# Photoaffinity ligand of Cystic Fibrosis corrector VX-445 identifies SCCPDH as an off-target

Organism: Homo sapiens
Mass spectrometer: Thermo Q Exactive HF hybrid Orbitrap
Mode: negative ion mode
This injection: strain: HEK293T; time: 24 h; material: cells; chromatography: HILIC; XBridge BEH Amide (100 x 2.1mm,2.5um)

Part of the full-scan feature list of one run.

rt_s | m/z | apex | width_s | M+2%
384 | 173.926 | 6.8e4 | 1 | -
384 | 117.928 | 6.5e4 | 1 | -
384 | 469.781 | 5.6e4 | 2 | -
384 | 216.853 | 4.7e4 | 1 | -
384 | 171.946 | 4.0e4 | 1 | -
384 | 207.931 | 3.1e4 | 2 | -
384 | 114.933 | 2.8e4 | 1 | -
388 | 269.088 | 3.1e4 | 8 | -
389 | 215.033 | 1.7e5 | 8 | 34
389 | 242.052 | 4.7e4 | 8 | -
389 | 161.045 | 2.9e4 | 8 | -
389 | 71.014 | 2.9e4 | 8 | -
389 | 293.049 | 2.8e4 | 8 | -
389 | 120.012 | 2.3e4 | 7 | -
390 | 101.024 | 2.7e4 | 9 | -
390 | 179.056 | 2.2e5 | 8 | -
390 | 225.062 | 1.7e5 | 8 | -
390 | 119.034 | 3.1e4 | 8 | -
392 | 164.956 | 2.3e4 | 38 | -
395 | 514.674 | 5.6e4 | 7 | -
398 | 134.865 | 4.8e4 | 22 | -
398 | 211.001 | 4.1e4 | 8 | -
399 | 192.928 | 2.8e4 | 40 | -
400 | 129.975 | 5.0e4 | 39 | -
400 | 261.073 | 2.9e4 | 4 | -
402 | 190.928 | 6.7e4 | 41 | -
402 | 91.030 | 2.3e4 | 5 | -
404 | 132.867 | 1.5e5 | 21 | -
404 | 134.864 | 8.1e4 | 22 | -
404 | 136.862 | 4.1e4 | 22 | -
404 | 91.030 | 2.5e4 | 4 | -
410 | 303.084 | 1.1e5 | 4 | -
410 | 285.073 | 2.5e4 | 4 | -
410 | 325.066 | 3.8e4 | 4 | -
412 | 146.965 | 6.5e4 | 22 | -
413 | 334.025 | 2.7e4 | 2 | -
414 | 266.037 | 2.8e4 | 3 | -
414 | 188.020 | 2.3e4 | 3 | -
414 | 198.049 | 2.2e5 | 6 | -
414 | 351.101 | 4.6e4 | 3 | -
414 | 215.040 | 4.8e4 | 3 | -
414 | 250.021 | 2.3e4 | 3 | -
415 | 436.165 | 4.2e4 | 4 | -
416 | 314.043 | 2.3e4 | 5 | -
416 | 173.926 | 2.9e4 | 6 | -
417 | 545.253 | 3.7e4 | 6 | -
417 | 171.946 | 2.8e4 | 7 | -
417 | 676.324 | 2.9e4 | 5 | -
417 | 208.072 | 2.4e4 | 9 | -
417 | 108.012 | 1.5e5 | 2 | -
418 | 261.132 | 1.6e5 | 6 | -
418 | 654.342 | 8.2e4 | 5 | -
418 | 392.202 | 7.3e4 | 6 | -
418 | 261.064 | 2.9e4 | 7 | -
418 | 785.412 | 4.4e4 | 5 | -
418 | 523.271 | 3.5e4 | 6 | -
419 | 226.083 | 8.6e4 | 5 | -
419 | 131.059 | 3.6e4 | 6 | -
419 | 132.867 | 9.7e4 | 2 | -
420 | 112.051 | 1.6e5 | 10 | -
420 | 341.004 | 3.2e4 | 20 | -
420 | 405.017 | 2.4e4 | 29 | -
420 | 274.974 | 2.6e4 | 4 | -
420 | 766.335 | 2.3e4 | 3 | -
421 | 105.019 | 7.1e4 | 7 | -
421 | 124.007 | 5.5e4 | 4 | -
421 | 635.265 | 4.7e4 | 4 | -
421 | 526.176 | 2.5e4 | 4 | -
421 | 133.013 | 1.8e5 | 3 | -
421 | 138.970 | 2.2e4 | 6 | -
422 | 130.050 | 2.4e5 | 2 | -
422 | 136.862 | 4.1e4 | 6 | -
422 | 132.867 | 1.5e5 | 3 | -
422 | 373.124 | 4.6e4 | 4 | -
422 | 188.998 | 2.6e4 | 19 | -
422 | 103.003 | 2.2e4 | 5 | -
422 | 194.988 | 2.2e4 | 12 | -
422 | 242.055 | 6.0e4 | 4 | -
422 | 337.045 | 3.3e4 | 5 | -
422 | 147.029 | 2.3e4 | 6 | -
422 | 133.014 | 1.9e5 | 4 | -
422 | 226.995 | 2.9e4 | 34 | -
422 | 368.161 | 2.6e4 | 4 | -
423 | 134.864 | 9.6e4 | 6 | -
423 | 134.865 | 5.8e4 | 7 | -
423 | 185.006 | 4.2e4 | 7 | -
423 | 285.001 | 4.2e4 | 7 | -
423 | 176.998 | 3.4e4 | 10 | -
423 | 209.004 | 3.0e4 | 10 | -
423 | 232.932 | 6.4e4 | 6 | -
423 | 217.013 | 3.6e4 | 6 | -
423 | 349.013 | 3.0e4 | 8 | -
423 | 367.004 | 2.8e4 | 8 | -
423 | 485.117 | 4.2e4 | 3 | -
423 | 191.019 | 3.8e4 | 6 | -
423 | 229.937 | 3.3e4 | 5 | -
423 | 390.871 | 2.9e4 | 7 | -
423 | 390.143 | 2.5e4 | 4 | -
423 | 128.035 | 2.2e4 | 12 | -
423 | 92.996 | 1.1e5 | 10 | -
423 | 264.037 | 9.1e4 | 4 | -
423 | 360.072 | 6.4e4 | 6 | -
423 | 267.010 | 3.9e4 | 7 | -
423 | 317.007 | 3.3e4 | 8 | -
423 | 597.111 | 2.7e4 | 3 | -
423 | 115.003 | 2.4e4 | 6 | -
423 | 376.030 | 2.4e4 | 3 | -
424 | 187.941 | 1.5e5 | 7 | -
424 | 302.052 | 1.0e5 | 5 | -
424 | 202.997 | 8.1e4 | 7 | -
424 | 233.930 | 2.3e4 | 6 | -
424 | 349.084 | 2.1e5 | 4 | 5
424 | 287.052 | 1.6e5 | 6 | -
424 | 235.003 | 5.6e4 | 7 | -
424 | 220.988 | 4.4e4 | 7 | -
424 | 188.981 | 4.4e4 | 8 | -
424 | 299.016 | 2.9e4 | 8 | -
424 | 152.996 | 2.8e4 | 18 | -
424 | 232.935 | 2.7e4 | 6 | -
424 | 249.019 | 2.3e4 | 7 | -
424 | 222.978 | 2.3e5 | 4 | -
424 | 138.984 | 6.4e4 | 6 | -
424 | 497.173 | 3.8e4 | 4 | -
424 | 472.064 | 3.5e4 | 3 | -
424 | 371.066 | 7.7e4 | 4 | -
424 | 251.913 | 4.8e4 | 4 | -
424 | 252.994 | 3.7e4 | 7 | -
425 | 193.907 | 3.8e4 | 4 | -
425 | 334.971 | 3.2e4 | 3 | -
425 | 489.763 | 3.0e4 | 9 | -
425 | 483.059 | 2.7e4 | 3 | -
425 | 210.910 | 5.1e4 | 5 | -
425 | 190.951 | 3.7e4 | 4 | -
425 | 305.079 | 3.2e4 | 6 | -
425 | 178.884 | 2.4e4 | 4 | -
425 | 356.953 | 5.4e4 | 4 | -
425 | 244.960 | 1.4e5 | 6 | -
425 | 378.935 | 5.0e4 | 4 | -
425 | 91.030 | 2.5e4 | 43 | -
426 | 312.948 | 2.7e4 | 5 | -
428 | 178.972 | 7.6e4 | 9 | -
428 | 217.119 | 2.5e4 | 5 | -
431 | 434.215 | 2.5e4 | 5 | -
433 | 127.051 | 5.6e4 | 5 | -
436 | 374.094 | 4.5e4 | 5 | -
436 | 192.033 | 3.7e4 | 6 | -
436 | 171.077 | 2.3e4 | 6 | -
437 | 430.157 | 7.9e4 | 4 | -
437 | 146.965 | 6.4e4 | 18 | -
437 | 347.075 | 2.7e4 | 6 | -
437 | 231.099 | 8.6e4 | 5 | -
437 | 252.026 | 5.0e4 | 7 | -
437 | 203.028 | 2.2e5 | 3 | -
438 | 203.028 | 2.4e5 | 6 | -
438 | 327.079 | 9.1e4 | 8 | -
438 | 116.928 | 2.0e5 | 14 | -
438 | 260.095 | 7.7e4 | 7 | -
438 | 410.087 | 4.8e4 | 6 | -
438 | 215.104 | 4.7e4 | 5 | -
438 | 200.973 | 4.0e4 | 10 | -
438 | 302.021 | 2.4e4 | 6 | -
439 | 327.005 | 4.8e4 | 8 | -
439 | 332.032 | 3.8e4 | 4 | -
439 | 207.947 | 3.4e4 | 11 | -
439 | 389.006 | 2.4e4 | 10 | -
439 | 96.970 | 1.1e5 | 11 | -
439 | 238.010 | 5.6e4 | 9 | -
439 | 72.009 | 5.5e4 | 5 | -
439 | 159.077 | 4.3e4 | 4 | -
439 | 241.010 | 3.5e4 | 15 | -
439 | 325.998 | 2.8e4 | 6 | -
439 | 337.035 | 4.1e4 | 7 | -
439 | 412.087 | 3.6e4 | 6 | -
439 | 267.010 | 3.5e4 | 13 | -
439 | 235.003 | 3.4e4 | 14 | -
439 | 216.028 | 3.0e4 | 7 | -
439 | 291.029 | 2.7e4 | 7 | -
439 | 217.013 | 2.4e4 | 12 | -
439 | 202.997 | 7.9e4 | 12 | -
439 | 378.038 | 7.6e4 | 5 | -
439 | 176.009 | 6.4e4 | 11 | -
439 | 146.987 | 3.2e4 | 14 | -
439 | 130.992 | 3.2e4 | 17 | -
439 | 305.023 | 2.5e4 | 13 | -
439 | 262.974 | 2.4e4 | 8 | -
439 | 252.994 | 2.3e4 | 15 | -
440 | 116.928 | 2.1e5 | 2 | -
440 | 304.079 | 6.9e4 | 4 | -
440 | 237.109 | 5.8e4 | 5 | -
440 | 185.006 | 3.4e4 | 13 | -
440 | 355.020 | 3.3e4 | 13 | -
440 | 256.985 | 2.7e4 | 7 | -
440 | 349.013 | 2.5e4 | 14 | -
440 | 128.996 | 2.5e4 | 15 | -
440 | 317.007 | 2.4e4 | 15 | -
440 | 400.132 | 6.2e4 | 6 | -
440 | 409.079 | 5.4e4 | 5 | -
440 | 245.095 | 4.1e4 | 5 | -
440 | 468.119 | 3.4e4 | 7 | -
440 | 84.009 | 2.7e4 | 20 | -
